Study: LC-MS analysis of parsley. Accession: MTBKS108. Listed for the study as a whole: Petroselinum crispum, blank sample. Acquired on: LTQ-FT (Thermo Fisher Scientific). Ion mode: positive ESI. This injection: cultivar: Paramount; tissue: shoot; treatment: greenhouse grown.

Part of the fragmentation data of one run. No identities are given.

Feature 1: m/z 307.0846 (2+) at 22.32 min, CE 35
m/z|Abundance
130.022|934
176.090|38
238.057|22
242.780|296
246.843|23
260.499|20
261.141|44
269.610|346
275.532|396
276.211|26
288.990|38
298.533|845
299.173|47
355.106|999
356.114|33
381.100|109
409.116|144
484.110|727
485.086|34
538.126|209

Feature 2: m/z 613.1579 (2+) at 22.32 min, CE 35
m/z|Abundance
355.053|800
409.074|37
466.220|49
484.151|999
538.183|31
595.184|202

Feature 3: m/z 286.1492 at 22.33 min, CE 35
m/z|Abundance
107.091|69
115.080|58
121.140|39
123.103|106
123.986|987
142.980|51
155.152|54
156.054|59
170.161|50
174.001|41
175.968|37
181.935|34
190.133|54
195.931|61
196.999|49
208.126|74
223.118|41
224.107|102
226.245|65
239.073|103
240.037|100
245.080|119
249.783|100
254.973|149
259.732|40
268.338|999
269.171|813
270.932|68

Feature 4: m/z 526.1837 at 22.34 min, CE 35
m/z|Abundance
148.003|204
165.210|237
203.173|188
300.333|287
318.160|219
340.662|282
346.052|439
363.923|999
395.315|150
396.759|206
405.145|110
406.292|203
428.402|157
432.436|562
490.142|255
508.360|173

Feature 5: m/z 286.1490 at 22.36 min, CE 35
m/z|Abundance
83.958|33
107.112|170
124.002|577
146.983|143
155.155|23
162.989|35
170.946|68
175.116|86
185.194|52
195.911|37
197.171|167
206.234|25
210.176|45
226.133|29
230.134|20
232.835|20
239.190|66
240.184|234
242.873|36
243.870|41
244.936|48
249.915|39
262.919|49
265.908|22
268.196|368
269.026|999
269.930|28
277.098|23

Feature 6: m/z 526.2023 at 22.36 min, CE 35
m/z|Abundance
320.093|125
334.188|818
347.292|163
363.736|96
378.240|147
380.241|234
390.264|229
391.313|182
396.994|999
410.217|76
422.217|333
428.040|96
467.166|213
480.894|134

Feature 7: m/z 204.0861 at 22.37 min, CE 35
m/z|Abundance
59.952|862
82.916|31
87.121|25
95.942|125
97.026|43
108.977|30
113.995|646
126.010|554
126.956|67
137.950|205
144.101|274
145.056|516
149.970|81
156.003|319
158.109|64
160.104|84
161.984|183
162.905|730
168.033|999
176.208|35
180.869|197
183.069|64
185.979|848
187.003|242
189.051|37

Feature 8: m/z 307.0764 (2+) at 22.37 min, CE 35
m/z|Abundance
129.928|775
130.936|143
161.961|273
179.079|999
197.973|51
205.886|81
233.085|232
242.947|190
243.791|153
261.839|118
269.773|63
270.382|279
275.970|316
276.577|120
290.106|132
299.009|571
299.678|174
355.071|380
356.085|364
357.131|236
382.170|30
409.269|42
410.242|60
484.150|189
485.184|303
486.198|169
539.045|102
540.089|42

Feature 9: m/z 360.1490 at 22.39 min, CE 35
m/z|Abundance
115.912|35
117.879|25
126.870|29
163.070|153
180.149|75
198.234|92
209.193|76
242.066|39
255.251|41
257.988|60
258.824|36
260.984|21
269.924|79
289.092|119
295.239|144
299.960|25
301.018|56
304.292|25
305.982|32
306.756|148
324.273|279
324.975|849
331.130|61
341.685|336
342.757|999
350.759|40

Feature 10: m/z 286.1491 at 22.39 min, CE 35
m/z|Abundance
106.896|111
110.886|29
124.054|538
127.108|21
147.125|26
162.887|38
171.947|27
185.154|33
188.810|28
225.255|42
240.118|141
251.121|48
257.766|37
268.059|314
268.918|999
277.027|56
277.714|44

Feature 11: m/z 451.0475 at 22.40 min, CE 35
m/z|Abundance
132.096|52
164.826|155
181.989|463
182.977|129
223.100|36
243.254|44
245.095|88
257.190|25
288.005|48
289.243|65
301.207|135
308.245|59
317.054|38
319.984|29
322.084|45
347.389|35
348.057|37
353.004|27
359.031|63
361.260|41
365.409|95
387.200|47
391.108|782
405.350|130
406.882|27
414.379|74
415.087|47
433.066|999

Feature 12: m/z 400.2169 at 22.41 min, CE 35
m/z|Abundance
132.046|999
268.217|35
269.121|59
354.057|27
356.171|21
381.981|34
383.210|22

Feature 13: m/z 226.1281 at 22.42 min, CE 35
m/z|Abundance
120.009|29
145.050|27
162.878|999
180.075|162
180.990|29
182.096|21
184.936|30
190.098|38
190.954|54
209.937|46

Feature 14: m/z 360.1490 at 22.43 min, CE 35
m/z|Abundance
147.838|21
148.913|21
150.974|35
161.013|22
162.892|33
164.157|31
178.158|36
179.077|41
179.940|108
195.960|108
198.115|57
228.229|26
228.956|30
270.697|39
275.923|23
282.132|21
289.033|57
289.816|37
295.294|49
297.156|29
306.999|131
311.958|32
316.209|64
324.859|999
330.217|45
342.313|534
342.979|792

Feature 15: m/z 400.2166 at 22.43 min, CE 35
m/z|Abundance
131.963|999
136.114|39
268.334|58
269.102|47
381.933|55

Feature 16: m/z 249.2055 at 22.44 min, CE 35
m/z|Abundance
101.018|51
114.946|314
116.989|156
133.051|21
172.966|999
174.986|91
189.059|25
193.061|37
203.021|24
230.905|155

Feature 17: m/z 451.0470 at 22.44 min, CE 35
m/z|Abundance
152.841|39
159.092|25
165.014|254
182.114|999
183.139|192
244.833|98
253.150|164
271.142|33
273.294|56
275.234|146
289.123|167
307.261|164
320.234|35
325.188|133
331.751|70
333.209|87
335.113|49
352.914|56
370.333|195
391.155|894
391.819|43
404.445|35
405.097|63
407.330|112
415.077|75
424.518|88
433.072|959
437.833|131

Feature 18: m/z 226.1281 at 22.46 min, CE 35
m/z|Abundance
162.850|100
208.201|147
208.816|999

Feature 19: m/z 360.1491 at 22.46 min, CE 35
m/z|Abundance
132.017|50
150.977|35
153.156|35
160.142|31
161.108|53
162.894|87
178.143|59
179.118|71
180.133|163
196.117|104
198.162|95
281.932|25
287.791|35
288.889|131
292.777|83
295.198|44
297.150|22
307.319|35
314.193|22
324.157|390
324.950|988
333.141|31
341.765|323
342.783|999
350.967|40

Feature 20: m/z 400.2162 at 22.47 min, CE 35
m/z|Abundance
131.998|999
136.068|42
268.248|53
268.958|67
355.228|20
383.118|27

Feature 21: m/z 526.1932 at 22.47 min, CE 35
m/z|Abundance
166.950|258
182.103|313
288.355|185
299.893|326
310.988|696
318.039|239
346.282|368
364.019|130
367.138|379
397.192|516
420.058|999
427.288|240
480.242|173
490.065|169
505.876|331
507.921|507

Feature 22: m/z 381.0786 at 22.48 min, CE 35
m/z|Abundance
174.122|69
176.075|44
182.992|99
201.132|305
202.055|124
218.001|24
219.062|498
221.018|69
247.056|62
249.209|186
263.244|30
267.235|99
272.883|22
281.260|65
283.296|27
305.315|67
307.835|86
316.335|102
327.328|37
335.177|70
337.141|37
340.134|21
342.943|97
345.971|285
347.123|27
363.152|999

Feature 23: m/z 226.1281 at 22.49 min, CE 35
m/z|Abundance
162.892|118
180.084|27
208.132|172
208.859|999

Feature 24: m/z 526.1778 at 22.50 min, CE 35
m/z|Abundance
183.103|491
288.913|748
304.071|772
311.002|206
318.196|175
338.063|227
350.241|278
351.198|206
352.192|552
361.736|128
363.943|238
383.766|81
390.396|230
397.082|804
425.032|379
435.053|127
467.045|999
508.024|536

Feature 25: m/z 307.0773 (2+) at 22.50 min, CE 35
m/z|Abundance
130.014|359
130.998|58
144.021|33
161.959|220
179.093|999
197.986|36
205.776|39
233.062|161
243.088|114
243.757|68
262.077|58
270.274|147
276.296|248
290.078|110
291.107|29
299.215|405
355.136|177
356.152|196
357.175|140
410.252|32
484.139|53
485.204|211
486.158|67
539.193|68
540.234|30

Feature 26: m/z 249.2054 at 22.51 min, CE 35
m/z|Abundance
100.910|65
114.939|331
116.976|116
133.042|20
173.023|999
174.871|112
220.926|24
231.039|172

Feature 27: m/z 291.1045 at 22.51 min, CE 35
m/z|Abundance
129.039|999
162.044|22
171.032|45
175.227|92
185.107|213
193.200|31
199.244|24
201.007|92
212.971|24
220.173|50
226.966|34
229.292|72
232.089|33
242.243|60
245.111|138
247.942|51
249.979|32
256.245|37
272.308|144
273.126|437
274.126|76
274.861|31

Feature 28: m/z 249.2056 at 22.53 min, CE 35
m/z|Abundance
100.854|53
114.894|259
116.902|120
132.948|31
172.921|999
174.980|49
193.154|25
230.991|133

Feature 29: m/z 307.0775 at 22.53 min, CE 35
m/z|Abundance
129.999|329
130.997|80
161.972|262
178.973|999
198.009|21
205.806|35
232.964|179
242.956|96
243.746|50
270.280|125
276.195|227
290.066|128
291.223|29
299.218|460

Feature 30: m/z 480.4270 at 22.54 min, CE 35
m/z|Abundance
181.994|249
232.999|147
256.934|185
263.006|198
315.249|389
317.334|124
318.155|999
319.176|215
321.350|249
342.386|123
345.999|511
348.173|762
349.022|248
350.972|206
360.811|225
373.777|196
379.310|159
382.186|135
387.259|124
389.885|236
403.832|245
434.004|257
438.027|418
444.335|765
445.525|185
462.185|744

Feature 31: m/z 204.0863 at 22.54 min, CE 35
m/z|Abundance
59.937|768
82.932|32
83.990|65
95.980|284
96.951|47
107.998|32
109.955|27
114.018|597
126.033|570
126.849|88
137.935|236
143.938|301
145.018|603
148.046|38
150.029|107
155.946|428
158.040|258
160.021|42
160.996|34
163.024|803
168.003|999
172.122|25
173.788|41
175.991|56
180.938|142
186.023|782
187.029|425
194.805|27

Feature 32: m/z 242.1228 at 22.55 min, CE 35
m/z|Abundance
70.896|83
84.027|80
94.986|88
111.019|50
121.070|136
123.058|50
125.969|570
127.985|212
135.134|49
145.004|53
168.153|86
182.887|717
185.107|117
189.150|49
196.023|802
196.984|244
198.104|194
200.986|375
205.206|152
206.229|136
207.067|288
212.062|141
214.065|152
219.149|298
223.125|175
224.076|999
224.907|496
234.120|70

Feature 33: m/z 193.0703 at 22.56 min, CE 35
m/z|Abundance
117.031|29
128.954|72
139.082|32
146.863|999
151.978|20
157.027|423
163.131|21
164.900|86
172.166|21
175.026|227
175.970|32

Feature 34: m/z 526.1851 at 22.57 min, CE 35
m/z|Abundance
155.959|586
166.086|739
167.205|415
297.363|829
336.171|730
354.792|414
394.034|619
406.018|520
425.148|963
428.240|999
465.853|381
466.683|279
489.905|277
507.970|416

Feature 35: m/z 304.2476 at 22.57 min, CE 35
m/z|Abundance
100.059|21
141.052|41
142.187|31
172.011|270
182.853|24
199.058|96
200.181|33
213.953|26
218.863|23
225.873|21
254.951|22
257.970|79
262.942|98
272.717|82
286.204|999
287.002|365
288.136|27
295.211|35

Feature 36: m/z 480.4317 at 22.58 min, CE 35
m/z|Abundance
145.843|71
182.036|59
196.892|100
259.172|95
274.190|59
287.993|117
302.991|106
305.134|999
307.359|88
308.344|77
312.063|47
315.244|112
318.186|199
319.125|141
324.039|82
338.016|77
347.824|345
386.673|264
400.237|154
404.426|83
406.117|94
434.041|200
435.160|211
436.165|88
437.220|225
444.007|48
462.238|666
463.265|54

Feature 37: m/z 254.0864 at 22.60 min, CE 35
m/z|Abundance
195.100|38
197.111|21
206.067|43
208.160|26
210.110|141
213.044|45
218.849|999
235.185|65
236.202|676
236.997|907

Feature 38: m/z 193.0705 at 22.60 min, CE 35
m/z|Abundance
87.016|26
129.008|83
136.937|25
138.993|35
146.874|999
156.867|428
175.031|261
176.045|33

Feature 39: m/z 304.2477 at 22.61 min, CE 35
m/z|Abundance
132.049|21
141.885|88
171.948|238
198.824|61
214.047|30
217.075|40
222.990|27
241.293|33
244.951|37
254.917|37
257.734|41
262.876|94
272.861|70
275.893|68
286.181|999
287.066|391

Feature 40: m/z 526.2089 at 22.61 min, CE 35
m/z|Abundance
310.240|285
345.018|448
363.905|284
381.287|658
382.840|495
405.255|741
428.002|705
442.296|298
454.263|530
466.130|255
482.268|999
490.247|491
494.185|319
508.171|847

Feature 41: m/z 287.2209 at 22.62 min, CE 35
m/z|Abundance
87.921|40
110.983|97
124.063|173
125.042|231
153.118|35
162.976|123
174.925|247
189.187|120
191.004|40
192.993|33
196.936|59
213.197|79
225.017|690
227.243|162
229.239|37
242.222|101
243.274|38
245.180|57
246.125|110
249.198|62
255.048|33
257.044|101
263.957|35
268.857|832
269.973|999
270.900|182
271.784|53
278.015|63

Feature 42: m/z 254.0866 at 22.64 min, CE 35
m/z|Abundance
151.149|25
175.989|36
195.127|36
198.240|23
206.071|41
208.139|48
210.127|124
212.900|23
218.789|999
226.236|22

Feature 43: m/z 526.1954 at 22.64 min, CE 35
m/z|Abundance
202.064|147
256.226|140
318.030|295
321.225|114
342.111|172
480.109|999
482.110|257
491.487|390

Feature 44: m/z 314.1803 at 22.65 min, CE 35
m/z|Abundance
107.024|210
117.039|61
131.982|187
134.849|66
182.060|35
224.018|54
225.048|67
226.220|97
230.154|25
237.061|25
241.140|33
254.926|72
261.038|55
268.270|106
269.136|299
270.096|27
272.867|30
278.918|406
283.184|23
292.828|57
296.220|999
297.248|400

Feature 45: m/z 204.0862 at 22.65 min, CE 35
m/z|Abundance
59.987|990
84.027|57
84.985|224
95.993|106
98.071|36
99.050|43
113.852|703
125.975|380
127.020|82
137.941|217
144.041|300
144.937|689
150.071|62
156.103|259
158.158|355
160.125|60
162.858|832
168.018|999
172.092|25
175.223|26
176.057|90
180.829|146
183.194|25
186.069|772
187.055|303

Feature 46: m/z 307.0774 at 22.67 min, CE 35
m/z|Abundance
129.948|999
161.993|28
164.031|52
176.062|48
176.982|29
178.947|21
231.096|21
261.167|59
288.292|23
289.145|57

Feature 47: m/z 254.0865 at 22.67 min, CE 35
m/z|Abundance
151.110|24
187.942|22
194.207|27
206.056|34
207.992|25
210.094|71
212.794|28
218.264|92
219.004|693
236.136|379
236.882|999

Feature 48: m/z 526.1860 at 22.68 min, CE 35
m/z|Abundance
181.849|225
184.879|190
265.876|244
304.826|156
351.115|191
362.094|612
380.257|194
384.034|294
392.197|569
395.146|357
403.003|501
427.098|365
464.417|345
484.919|173
489.757|627
506.328|999
508.074|467

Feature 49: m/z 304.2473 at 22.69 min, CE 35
m/z|Abundance
141.948|57
143.062|20
158.877|21
163.135|22
198.929|38
214.135|45
254.986|46
258.044|67
259.862|34
262.898|50
273.219|65
273.982|22
275.869|45
286.183|999
287.014|393
295.675|27

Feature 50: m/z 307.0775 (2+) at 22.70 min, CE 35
m/z|Abundance
129.988|999
164.050|53
176.164|56
177.044|24
178.988|28
231.031|23
235.032|24
238.173|23
242.564|284
243.172|69
260.475|33
261.098|21
269.597|401
270.476|40
275.534|404
276.258|37
289.199|119
297.033|20
298.598|820
299.215|26
355.081|980
356.122|27
381.170|55
409.102|118
466.211|43
484.220|631
485.126|21
538.126|130

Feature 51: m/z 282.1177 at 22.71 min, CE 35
m/z|Abundance
119.947|29
123.158|28
124.933|28
136.989|30
149.919|93
169.799|50
173.977|193
192.103|46
192.843|58
199.873|999
202.086|41
205.937|41
218.769|52
223.043|54
225.081|65
235.206|65
235.992|191
237.054|34
239.955|71
241.009|32
245.215|66
246.147|38
253.915|33
264.008|316
265.823|406
266.938|55
268.087|30
273.724|37
